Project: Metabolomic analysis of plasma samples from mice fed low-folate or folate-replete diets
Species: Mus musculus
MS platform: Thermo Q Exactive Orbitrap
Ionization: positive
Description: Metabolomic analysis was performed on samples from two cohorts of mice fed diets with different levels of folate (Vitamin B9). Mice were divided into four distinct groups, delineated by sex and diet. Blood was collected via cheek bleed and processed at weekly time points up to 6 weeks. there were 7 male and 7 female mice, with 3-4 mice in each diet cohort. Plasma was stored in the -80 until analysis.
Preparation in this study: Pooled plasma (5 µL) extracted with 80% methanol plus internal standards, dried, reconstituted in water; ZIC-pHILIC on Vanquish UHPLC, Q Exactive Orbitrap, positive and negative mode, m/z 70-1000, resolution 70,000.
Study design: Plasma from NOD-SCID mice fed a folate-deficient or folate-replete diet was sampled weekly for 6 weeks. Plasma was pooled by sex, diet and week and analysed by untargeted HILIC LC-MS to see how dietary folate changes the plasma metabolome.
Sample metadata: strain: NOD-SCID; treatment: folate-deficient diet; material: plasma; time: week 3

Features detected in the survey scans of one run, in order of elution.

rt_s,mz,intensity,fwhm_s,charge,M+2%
464,837.614,1.4e5,15,-,-
465,971.140,7.5e5,20,-,-
465,872.026,6.8e5,9,-,-
465,324.202,2.6e5,15,-,-
465,182.092,1.3e5,9,-,-
465,960.025,1.2e5,12,-,-
465,895.863,1.2e5,5,-,-
466,972.589,4.5e5,9,-,-
466,964.136,2.4e5,20,-,-
466,190.144,1.5e5,8,-,-
466,182.129,1.3e5,8,-,-
466,260.059,1.2e5,12,-,-
466,107.818,1.1e5,21,-,-
466,107.583,1.0e5,17,-,-
468,783.882,7.7e5,27,-,-
468,960.689,1.9e5,6,-,-
468,87.399,1.9e5,12,-,-
468,956.133,1.9e5,8,-,-
468,223.108,1.8e5,11,-,-
468,258.145,1.6e5,42,-,-
468,134.081,1.4e5,12,-,-
468,107.830,1.3e5,20,-,-
469,927.573,4.0e5,14,-,-
469,895.292,3.7e5,21,-,-
469,200.139,3.7e5,14,-,-
469,971.473,2.4e5,12,-,-
469,218.150,1.8e5,19,-,-
470,871.825,8.1e5,26,-,-
470,860.824,2.7e5,9,-,-
470,895.720,2.1e5,18,-,-
470,966.471,2.0e5,17,-,-
471,875.727,5.2e5,13,-,-
471,784.133,4.0e5,15,-,-
471,968.028,3.8e5,19,-,-
471,969.584,3.5e5,6,-,-
471,873.028,2.7e5,13,-,-
471,860.620,1.9e5,34,-,-
471,107.595,1.4e5,17,-,-
471,430.266,1.3e5,12,-,-
471,172.153,1.3e5,26,-,-
472,273.108,8.1e5,15,-,-
472,388.208,2.1e5,14,-,-
472,735.395,2.0e5,49,3,-
472,346.197,2.0e5,8,-,-
472,696.674,2.0e5,7,-,-
472,133.061,1.3e5,8,-,-
472,190.050,1.2e5,24,-,-
473,875.630,6.3e5,14,-,-
473,871.925,5.8e5,7,-,-
473,966.914,2.6e5,25,-,-
473,872.327,2.5e5,29,-,-
473,123.040,2.4e5,64,-,-
473,87.399,1.8e5,7,-,-
473,971.586,1.7e5,20,-,-
475,783.757,8.4e5,36,-,-
475,874.930,7.9e5,13,1,-
475,154.086,5.0e5,21,-,-
475,161.092,3.9e5,12,-,-
475,794.299,3.9e5,11,-,-
475,972.807,3.9e5,24,-,-
475,434.249,3.6e5,11,-,-
475,144.066,3.5e5,15,-,-
475,238.658,3.2e5,10,-,-
475,162.124,3.2e5,12,-,-
475,128.954,2.9e5,32,-,-
475,967.026,2.8e5,34,-,-
475,423.183,2.7e5,60,-,-
475,973.252,2.4e5,19,-,-
475,967.137,2.0e5,30,-,-
475,963.245,1.9e5,12,-,-
476,871.726,7.3e5,33,-,-
476,794.025,6.3e5,15,-,-
476,966.581,4.0e5,15,-,-
476,972.145,3.2e5,29,-,-
476,965.137,3.1e5,10,-,-
476,948.354,2.7e5,10,-,-
476,781.254,1.9e5,18,-,-
476,107.620,1.9e5,13,-,-
476,217.107,1.5e5,24,-,-
476,977.470,1.5e5,7,-,-
477,875.031,8.4e5,15,-,-
477,794.571,3.9e5,11,-,-
477,972.919,3.8e5,7,-,-
477,874.227,2.8e5,21,-,-
477,102.091,2.3e5,14,-,-
477,320.181,2.3e5,17,-,-
477,251.054,2.2e5,46,-,-
477,85.028,1.5e5,11,-,-
477,125.107,1.4e5,44,-,-
477,86.096,1.0e5,18,-,-
478,874.030,6.2e5,15,-,-
478,969.363,4.3e5,13,-,-
478,972.256,4.2e5,11,-,-
478,743.743,3.8e5,8,-,-
478,962.131,2.2e5,11,-,-
478,215.139,1.8e5,43,-,-
478,784.383,1.7e5,11,-,-
478,867.128,1.7e5,10,-,-
478,264.164,1.6e5,13,-,-
478,322.847,1.5e5,26,-,-
478,261.121,1.4e5,30,-,-
479,162.169,7.1e5,14,-,-
479,972.695,5.4e5,7,-,-
479,445.165,5.3e5,45,-,-
479,793.934,4.4e5,12,-,-
479,969.473,3.5e5,26,-,-
479,874.829,2.8e5,24,-,-
479,290.160,2.0e5,10,-,-
479,362.138,1.5e5,21,-,-
479,199.181,1.2e5,25,-,-
481,966.472,2.5e5,10,-,-
481,218.114,2.1e5,12,-,-
481,280.176,1.6e5,12,-,-
481,107.608,1.2e5,19,-,-
482,794.118,5.1e5,23,-,-
482,794.391,4.6e5,7,-,-
482,845.787,1.9e5,11,-,-
482,193.134,1.9e5,47,-,-
482,834.416,1.7e5,8,-,-
483,784.007,5.7e5,17,-,-
483,794.208,5.1e5,24,-,-
483,972.367,4.3e5,17,-,-
483,144.102,3.7e5,11,-,-
483,794.481,3.3e5,12,-,-
483,966.696,3.3e5,16,-,-
483,212.081,2.3e5,37,-,-
483,134.081,2.1e5,21,-,-
483,212.139,1.5e5,18,-,-
483,396.916,1.3e5,47,-,-
483,743.642,1.3e5,7,-,-
484,315.082,2.6e5,13,-,-
484,876.128,1.7e5,16,-,-
484,190.119,1.7e5,7,-,-
484,872.849,1.4e5,8,-,-
484,277.089,1.4e5,6,-,-
484,251.675,1.2e5,11,-,-
485,244.129,5.1e5,24,-,-
485,303.118,3.1e5,10,-,-
485,875.928,2.3e5,15,-,-
485,960.689,1.9e5,8,-,-
485,266.111,1.6e5,14,-,-
485,973.138,1.6e5,15,-,-
485,307.026,1.4e5,10,-,-
487,198.124,4.4e5,13,-,-
487,927.238,2.0e5,7,-,-
487,147.092,1.8e5,20,-,-
487,948.243,1.3e5,11,-,-
487,385.003,9.6e4,11,-,-
487,171.138,8.9e4,8,-,-
488,708.374,4.3e5,10,-,-
488,405.199,2.4e5,44,-,-
488,971.362,2.2e5,19,-,-
488,965.473,1.8e5,10,-,-
488,795.847,1.6e5,10,-,-
488,391.960,1.5e5,25,-,-
488,205.086,1.1e5,13,-,-
488,120.081,1.1e5,14,-,-
489,251.173,4.7e5,14,-,-
489,676.128,2.7e5,7,-,-
489,344.134,1.9e5,12,-,-
489,895.435,1.7e5,17,-,-
489,244.079,1.7e5,24,-,-
489,109.076,9.9e4,8,-,-
489,206.045,9.7e4,10,-,-
490,148.097,5.0e5,14,-,-
490,676.174,3.6e5,6,-,-
490,197.090,2.8e5,13,-,-
490,715.899,1.6e5,10,-,-
490,112.076,1.3e5,12,-,-
490,784.256,1.3e5,11,-,-
490,249.144,1.2e5,8,-,-
491,853.424,1.0e5,5,-,-
493,966.917,1.6e5,10,-,-
493,826.101,1.5e5,10,-,-
493,154.044,9.8e4,18,-,-
494,173.092,6.6e5,13,-,-
494,149.027,4.8e5,12,-,-
494,212.078,1.5e5,18,-,-
494,142.134,1.3e5,13,-,-
495,188.035,7.5e5,11,-,-
495,172.067,3.7e5,12,-,-
495,342.202,3.2e5,11,-,-
495,676.309,2.5e5,13,-,-
495,775.391,2.3e5,28,-,-
495,952.236,1.4e5,10,-,-
495,132.102,1.1e5,14,-,-
496,873.278,1.7e5,7,-,-
497,989.033,4.1e5,8,-,-
497,676.037,4.0e5,11,-,-
497,708.134,3.1e5,22,-,-
497,743.691,2.9e5,21,-,-
497,804.549,1.1e5,12,-,-
498,191.139,6.7e5,20,-,-
498,262.841,6.2e5,15,-,-
498,875.828,3.0e5,9,-,-
498,213.000,2.9e5,8,-,-
498,150.027,2.0e5,47,-,-
498,258.145,1.6e5,30,-,-
498,261.144,1.5e5,11,-,-
498,357.093,1.3e5,8,-,-
